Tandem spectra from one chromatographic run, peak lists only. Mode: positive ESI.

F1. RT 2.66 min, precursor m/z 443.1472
strong (>30%): 233.0683
medium (5-30%): 112.0491 137.0638 152.0609 211.1107 234.0725 236.1628 268.1335 301.9570 383.9695

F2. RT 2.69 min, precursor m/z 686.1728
strong (>30%): 476.0904 477.0973
medium (5-30%): 102.0524 241.0817 268.0749 334.1927 344.2197 462.0813 478.0985 490.1380

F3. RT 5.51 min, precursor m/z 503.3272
strong (>30%): 244.1708 260.1639 261.1699
medium (5-30%): 55.9830 213.1717 244.2137 245.1753 257.1200 289.1120 293.9586

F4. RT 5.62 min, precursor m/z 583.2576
strong (>30%): 583.2537
medium (5-30%): 156.0699 239.1199 251.1183 304.1172 394.2228 439.1939 541.2635 568.2336 569.2362

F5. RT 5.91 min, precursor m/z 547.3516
strong (>30%): 274.1810 275.1822
medium (5-30%): 150.9692 231.9810 250.0930 260.1605 274.9759 276.1876 395.1265 471.1169

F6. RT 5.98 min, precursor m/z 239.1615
strong (>30%): 193.0775 194.0837
medium (5-30%): 117.0584 118.9224 166.0654 167.0768 169.0611 179.0595 180.0703 226.0732

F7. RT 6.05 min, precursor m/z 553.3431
strong (>30%): 268.1700 270.1856 286.1798
medium (5-30%): 132.0582 209.0365 211.1022 249.1826 269.1707 287.1857 339.2521

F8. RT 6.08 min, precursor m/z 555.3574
strong (>30%): 270.1859 286.1817
medium (5-30%): 184.0766 188.0842 268.1726 269.1744 271.1899 285.1317 287.1861 317.1448

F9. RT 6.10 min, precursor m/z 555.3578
strong (>30%): 270.1864 286.1806 287.1814
medium (5-30%): 184.0711 268.1664 271.1874 272.1900 288.1842 458.1781 474.0777

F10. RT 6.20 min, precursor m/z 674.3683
strong (>30%): 260.1661 437.1932
medium (5-30%): 258.1481 261.1692 262.1675 438.2004
weak (<5%): 146.0639 161.0126 283.9072 561.2344

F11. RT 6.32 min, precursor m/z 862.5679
strong (>30%): 288.1964
medium (5-30%): 280.8643 288.1464 289.2068 290.1914 386.2784 435.9416 530.9742 551.1743 608.8467

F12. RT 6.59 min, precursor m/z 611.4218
strong (>30%): 298.2170 299.2204 314.2130 315.2133
medium (5-30%): 81.0713 282.2843 296.2044 300.2265 316.2158 321.2000

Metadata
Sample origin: Pseudomonas aeruginosa
MS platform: maXis
Run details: treatment: no bicarbonate (control); strain: PAO1
Data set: Bicarbonate and Pseudomonas 3D
Repository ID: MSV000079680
